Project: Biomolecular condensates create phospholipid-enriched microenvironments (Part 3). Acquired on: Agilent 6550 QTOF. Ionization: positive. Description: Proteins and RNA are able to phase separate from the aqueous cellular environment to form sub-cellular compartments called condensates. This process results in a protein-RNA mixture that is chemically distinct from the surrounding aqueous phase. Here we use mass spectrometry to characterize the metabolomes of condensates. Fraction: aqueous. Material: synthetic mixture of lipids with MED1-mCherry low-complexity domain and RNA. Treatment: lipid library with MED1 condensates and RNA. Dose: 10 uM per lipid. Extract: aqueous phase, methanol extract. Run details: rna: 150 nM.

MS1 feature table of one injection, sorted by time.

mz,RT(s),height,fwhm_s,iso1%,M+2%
670.339,82,1.4e4,4,-,-
702.349,82,1.2e4,4,-,-
253.105,82,8.3e3,4,-,-
562.322,83,5.4e4,5,-,-
225.112,83,4.8e4,4,-,-
543.341,83,4.5e4,6,-,-
634.345,83,3.4e4,5,-,-
624.304,83,3.2e4,4,-,-
447.240,83,3.2e4,4,-,-
788.443,83,3.1e4,4,-,-
614.315,83,3.0e4,4,-,-
606.293,83,2.9e4,4,-,-
241.123,83,2.6e4,4,-,-
719.441,83,2.6e4,3,-,-
682.347,83,2.0e4,4,-,-
672.357,83,1.9e4,4,-,-
706.366,83,1.7e4,4,-,-
619.388,84,4.9e4,6,-,-
201.092,84,4.8e4,17,-,-
542.296,84,4.1e4,6,-,-
269.099,84,4.0e4,4,-,-
337.201,84,3.6e4,4,-,-
503.261,84,3.3e4,8,-,-
1093.425,84,2.9e4,5,-,-
341.196,85,3.4e4,19,-,-
407.302,86,2.1e4,9,-,-
448.199,86,2.0e4,8,-,-
421.318,87,5.2e4,8,-,-
321.316,87,3.8e4,17,-,-
191.143,87,3.8e4,10,-,-
419.283,87,3.6e4,9,-,-
173.132,87,3.2e4,8,-,-
764.350,87,3.0e4,9,-,-
254.212,87,2.9e4,9,-,-
673.661,87,2.8e4,7,-,-
668.353,87,2.5e4,6,-,-
647.645,88,3.7e4,7,-,-
506.294,89,2.2e4,12,-,-
271.080,90,3.0e4,7,-,-
434.251,90,3.0e4,11,-,-
269.101,90,2.8e4,9,-,-
390.200,90,2.7e4,6,-,-
326.307,90,1.7e4,7,-,-
190.124,91,4.5e4,10,-,-
409.164,91,3.9e4,12,-,-
367.204,91,3.3e4,10,-,-
409.281,91,3.3e4,12,-,-
606.293,91,2.5e4,13,-,-
790.379,91,2.3e4,6,-,-
162.129,91,2.1e4,9,-,-
536.343,91,2.1e4,8,-,-
324.290,91,1.9e4,12,-,-
407.211,91,1.9e4,4,-,-
425.138,91,1.8e4,9,-,-
93.070,91,1.6e4,9,-,-
249.112,91,1.4e4,28,-,-
333.300,91,1.4e4,5,-,-
263.093,91,1.3e4,4,-,-
431.238,91,1.3e4,9,-,-
368.317,92,4.0e4,14,28,-
466.264,92,3.8e4,7,-,-
308.294,92,3.4e4,9,-,-
476.266,92,3.1e4,8,-,-
718.352,92,3.1e4,6,-,-
414.322,92,2.9e4,8,-,-
422.385,92,2.5e4,6,-,-
418.234,92,2.2e4,6,-,-
319.299,92,1.8e4,8,-,-
119.050,92,1.7e4,6,-,-
436.236,92,1.4e4,6,-,-
372.238,92,1.3e4,10,-,-
301.202,93,4.5e4,8,-,-
319.214,93,3.9e4,7,-,-
448.364,93,3.7e4,5,-,-
274.166,93,3.3e4,12,-,-
294.243,93,2.9e4,8,-,-
287.108,93,2.7e4,7,-,-
656.260,93,2.5e4,6,-,-
272.151,93,2.3e4,10,-,-
354.230,93,2.1e4,6,-,-
450.214,93,2.1e4,11,-,-
408.370,93,2.0e4,5,-,-
607.223,93,1.9e4,5,-,-
674.289,93,1.8e4,6,-,-
249.186,93,1.8e4,4,-,-
584.258,93,1.8e4,5,-,-
488.286,93,1.6e4,8,-,-
492.315,93,1.5e4,9,-,-
329.197,93,1.5e4,10,-,-
265.108,93,1.5e4,7,-,-
298.275,93,1.4e4,5,-,-
487.289,93,1.4e4,7,-,-
225.195,93,1.4e4,4,-,-
400.307,93,1.3e4,7,-,-
493.300,93,1.3e4,4,-,-
871.380,93,1.2e4,8,-,-
273.097,93,1.1e4,4,-,-
492.391,94,5.3e4,4,-,-
283.118,94,4.6e4,8,-,-
372.348,94,4.5e4,7,-,-
296.259,94,2.9e4,8,-,-
278.249,94,2.6e4,10,-,-
257.174,94,2.0e4,26,-,-
508.458,94,1.8e4,4,-,-
505.300,94,1.6e4,6,-,-
544.226,94,1.5e4,7,-,-
515.224,94,1.3e4,5,-,-
452.231,94,1.3e4,6,-,-
527.283,94,1.2e4,5,-,-
256.228,95,4.2e4,9,-,-
363.312,95,2.9e4,5,-,-
431.163,95,2.8e4,6,-,-
355.204,95,2.7e4,6,-,-
472.206,95,2.3e4,7,-,-
280.263,95,1.8e4,6,-,-
524.307,95,1.6e4,7,-,-
373.189,95,1.4e4,7,-,-
231.153,95,1.2e4,4,-,-
377.220,96,5.4e4,6,-,-
570.279,96,4.8e4,7,32,-
488.237,96,3.7e4,6,39,-
620.278,96,3.4e4,6,-,-
351.212,96,3.2e4,5,-,-
113.060,96,2.6e4,14,-,-
444.333,96,2.4e4,4,-,-
247.091,96,2.3e4,6,-,-
216.138,96,2.1e4,7,-,-
335.188,96,2.0e4,9,-,-
332.207,96,1.8e4,10,-,-
302.095,96,1.6e4,6,-,-
291.259,96,1.5e4,8,-,-
380.212,96,1.4e4,4,-,-
283.081,96,1.4e4,4,-,-
286.167,96,1.4e4,9,-,-
250.180,96,1.3e4,5,-,-
374.219,96,1.2e4,9,-,-
89.071,96,1.2e4,9,-,-
209.188,96,1.1e4,8,-,-
353.196,96,1.1e4,10,-,-
193.160,97,5.1e4,7,-,-
211.170,97,5.0e4,7,-,-
344.317,97,4.6e4,5,-,-
348.203,97,4.3e4,8,-,-
301.090,97,4.1e4,11,-,-
552.484,97,3.7e4,4,-,-
536.416,97,3.6e4,4,-,-
531.228,97,3.3e4,5,-,-
242.213,97,3.2e4,9,-,-
303.081,97,3.1e4,4,-,-
175.149,97,2.7e4,7,-,-
233.139,97,2.7e4,6,-,-
336.203,97,2.6e4,7,-,-
269.139,97,2.6e4,8,-,-
109.102,97,2.6e4,26,-,-
359.207,97,2.5e4,11,-,-
227.181,97,2.5e4,6,-,-
553.211,97,2.4e4,6,-,-
452.285,97,2.4e4,7,-,-
366.302,97,2.4e4,12,-,-
491.286,97,2.4e4,6,-,-
255.124,97,2.4e4,8,-,-
378.219,97,2.1e4,7,-,-
322.223,97,2.1e4,5,-,-
227.200,97,2.0e4,4,-,-
490.216,97,1.9e4,5,-,-
318.192,97,1.9e4,29,-,-
122.097,97,1.8e4,28,-,-
332.174,97,1.7e4,11,-,-
513.266,97,1.6e4,5,-,-
213.186,97,1.6e4,8,-,-
323.186,97,1.5e4,8,-,-
401.216,97,1.5e4,8,-,-
320.210,97,1.5e4,6,-,-
292.139,97,1.5e4,5,-,-
271.198,97,1.5e4,7,-,-
247.156,97,1.5e4,4,-,-
334.187,97,1.4e4,24,-,-
241.144,97,1.4e4,8,-,-
109.065,97,1.4e4,8,-,-
241.182,97,1.3e4,9,-,-
123.117,97,1.3e4,10,-,-
283.154,97,1.3e4,8,-,-
197.155,97,1.3e4,6,-,-
212.170,97,1.3e4,5,-,-
311.151,97,1.3e4,4,-,-
171.103,97,1.3e4,8,-,-
331.178,97,1.2e4,4,-,-
171.139,97,1.2e4,9,-,-
253.180,97,1.2e4,4,-,-
223.133,97,1.2e4,9,-,-
269.175,97,1.2e4,9,-,-
243.159,97,1.2e4,8,-,-
366.229,97,1.1e4,5,-,-
213.113,97,1.1e4,6,-,-
342.227,97,1.1e4,9,-,-
271.227,97,1.1e4,7,-,-
295.154,97,1.0e4,5,-,-
251.200,97,1.0e4,9,-,-
309.170,97,1.0e4,6,-,-
304.176,98,5.3e4,6,-,-
123.081,98,4.4e4,11,-,-
471.380,98,4.3e4,5,-,-
169.087,98,4.0e4,10,-,-
420.206,98,3.9e4,7,32,-
260.165,98,3.9e4,9,-,-
415.216,98,3.9e4,12,-,-
386.327,98,3.3e4,10,-,-
301.166,98,3.2e4,6,-,-
165.032,98,3.2e4,4,-,-
343.189,98,3.0e4,4,-,-
95.086,98,2.9e4,14,-,-
319.179,98,2.9e4,5,-,-
484.349,98,2.8e4,4,-,-
327.181,98,2.7e4,6,-,-
426.307,98,2.6e4,5,-,-
153.092,98,2.4e4,27,-,-
542.392,98,2.4e4,4,-,-
306.157,98,2.3e4,24,-,-
267.159,98,2.3e4,24,-,-
225.114,98,2.2e4,13,-,-
384.312,98,2.2e4,8,-,-
295.226,98,2.1e4,5,-,-
243.124,98,1.8e4,24,-,-
552.281,98,1.6e4,4,-,-
197.118,98,1.6e4,9,-,-
111.081,98,1.6e4,14,-,-
121.102,98,1.6e4,11,-,-
244.227,98,1.5e4,4,-,-
267.202,98,1.5e4,5,-,-
302.201,98,1.5e4,7,-,-
239.128,98,1.5e4,10,-,-
137.097,98,1.5e4,26,-,-
370.260,98,1.4e4,8,-,-
179.107,98,1.4e4,9,-,-
141.092,98,1.4e4,9,-,-
139.112,98,1.3e4,8,-,-
237.185,98,1.3e4,10,-,-
337.204,98,1.3e4,8,-,-
263.232,98,1.3e4,5,-,-
246.172,98,1.3e4,7,-,-
302.164,98,1.3e4,9,-,-
253.144,98,1.3e4,8,-,-
399.197,98,1.2e4,6,-,-
185.118,98,1.2e4,7,-,-
193.124,98,1.2e4,9,-,-
288.147,98,1.2e4,7,-,-
362.218,98,1.2e4,6,-,-
360.205,98,1.2e4,8,-,-
309.207,98,1.2e4,7,-,-
360.238,98,1.1e4,9,-,-
335.222,98,1.1e4,9,-,-
199.135,98,1.1e4,8,-,-
223.170,98,1.1e4,7,-,-
199.171,98,1.1e4,10,-,-
251.130,98,1.1e4,7,-,-
230.176,98,1.0e4,7,-,-
275.166,98,9.7e3,6,-,-
403.177,99,4.7e4,5,-,-
360.154,99,2.7e4,4,-,-
183.102,99,2.2e4,24,-,-
317.057,99,2.0e4,9,-,-
436.249,99,1.9e4,6,-,-
379.125,99,1.6e4,6,-,-
773.588,99,1.3e4,5,-,-
543.344,99,1.3e4,11,-,-
354.285,99,1.3e4,10,-,-
325.275,99,1.1e4,7,-,-
546.241,100,5.1e4,4,-,-
383.198,100,4.7e4,5,36,-
495.208,100,4.0e4,4,-,-
437.374,100,3.3e4,5,-,-
513.219,100,3.2e4,4,-,-
242.177,100,2.1e4,5,-,-
490.179,100,1.5e4,4,-,-
139.076,100,1.3e4,13,-,-
346.187,100,1.2e4,9,-,-
281.137,100,1.1e4,10,-,-
292.226,100,1.1e4,8,-,-
299.221,100,1.0e4,4,-,-
281.175,100,9.2e3,8,-,-
101.060,101,3.9e4,7,-,-
308.207,101,3.5e4,5,-,-
313.163,101,3.4e4,3,-,-
258.208,101,2.6e4,5,-,-
201.110,101,2.0e4,6,-,-
172.134,102,4.9e4,4,-,-
97.065,102,2.3e4,26,-,-
172.098,102,2.2e4,17,-,-
155.107,102,1.5e4,11,-,-
558.423,103,5.0e4,5,-,-
323.207,103,5.0e4,4,-,-
616.468,103,4.9e4,4,-,-
432.137,103,4.0e4,24,-,-
132.067,103,3.2e4,18,-,-
240.196,103,2.7e4,3,-,-
224.166,103,2.7e4,12,-,-
444.379,103,2.2e4,18,-,-
115.076,103,1.6e4,26,-,-
508.183,103,1.3e4,5,-,-
187.072,104,3.6e4,17,-,-
189.088,104,3.3e4,17,-,-
381.105,104,2.1e4,12,-,-
177.089,104,2.1e4,16,-,-
85.051,104,2.0e4,16,-,-
902.395,104,1.7e4,25,-,-
396.396,104,1.4e4,6,-,-
409.239,104,1.4e4,7,-,-
772.615,105,4.5e4,5,-,-
425.312,105,2.9e4,4,-,-
654.332,105,1.7e4,25,-,-
502.247,105,1.6e4,9,-,-
299.230,105,1.5e4,6,-,-
368.268,106,3.2e4,4,-,-
672.526,106,2.5e4,4,-,-
253.217,106,1.7e4,16,-,-
285.133,106,1.6e4,20,-,-
389.252,107,3.5e4,4,-,-
281.249,107,1.9e4,19,-,-
722.506,108,5.3e4,4,-,-
331.210,108,2.3e4,7,-,-
326.255,108,2.0e4,8,-,-
273.172,108,2.0e4,19,-,-
135.117,108,1.9e4,11,-,-
292.137,108,1.4e4,8,-,-
332.208,108,1.0e4,8,-,-
250.131,109,2.6e4,14,-,-
150.989,110,4.4e4,14,-,-
788.609,111,1.5e4,5,-,-
224.130,111,1.2e4,11,-,-
89.035,112,2.5e4,16,-,-
129.066,112,2.0e4,21,-,-
374.126,112,1.5e4,4,-,-
332.059,112,1.3e4,16,-,-
193.158,112,1.2e4,11,-,-
139.076,112,1.1e4,7,-,-
262.170,113,3.4e4,6,-,-
329.097,113,2.4e4,16,-,-
368.260,113,2.2e4,8,-,-
168.103,113,1.7e4,14,-,-
109.065,113,1.2e4,10,-,-
272.187,114,3.4e4,17,-,-
292.117,114,2.6e4,18,-,-
159.077,114,2.5e4,17,-,-
688.520,114,2.0e4,9,-,-
371.077,114,1.9e4,12,-,-
235.169,114,1.5e4,11,-,-
766.531,114,1.3e4,7,-,-
321.131,115,4.3e4,17,-,-
264.145,115,2.6e4,13,-,-
234.140,115,1.7e4,6,-,-
236.165,115,1.7e4,11,-,-
279.232,115,1.6e4,18,-,-
301.239,115,1.3e4,7,-,-
197.155,115,1.2e4,8,-,-
253.145,115,1.2e4,7,-,-
240.197,115,1.1e4,7,-,-
155.107,115,1.1e4,10,-,-
171.104,115,1.1e4,6,-,-
295.262,115,9.5e3,6,-,-
860.666,116,2.1e4,14,48,-
256.078,117,5.2e4,8,-,-
321.311,117,5.0e4,14,26,-
309.221,117,4.5e4,10,-,-
269.207,117,4.1e4,26,-,-
165.051,117,3.7e4,26,-,-
241.212,117,3.2e4,22,-,-
255.228,117,3.1e4,24,-,-
195.133,117,3.0e4,19,-,-
299.254,117,2.8e4,26,-,-
267.120,117,2.8e4,21,-,-
432.235,117,2.7e4,25,-,-
213.145,117,2.5e4,15,-,-
271.223,117,2.4e4,25,-,-
307.295,117,2.4e4,14,-,-
279.155,117,2.4e4,16,-,-
311.253,117,2.4e4,36,-,-
283.260,117,2.4e4,33,-,-
272.218,117,2.2e4,14,-,-
250.125,117,2.2e4,6,-,-
276.143,117,2.2e4,15,-,-
123.076,117,2.1e4,21,-,-
271.187,117,2.1e4,28,-,-
129.061,117,2.1e4,16,-,-
167.103,117,2.1e4,22,-,-
229.139,117,2.0e4,25,-,-
246.166,117,1.9e4,19,-,-
629.152,117,1.9e4,23,-,-
95.082,117,1.8e4,25,-,-
199.130,117,1.7e4,29,-,-
203.101,117,1.7e4,18,-,-
277.244,117,1.7e4,17,-,-
229.188,117,1.7e4,14,-,-
259.150,117,1.7e4,17,-,-
385.295,117,1.6e4,12,-,-
343.282,117,1.6e4,16,-,-
177.086,117,1.6e4,38,-,-
199.166,117,1.5e4,31,-,-
253.175,117,1.5e4,21,-,-
302.235,117,1.5e4,26,-,-
200.160,117,1.5e4,10,-,-
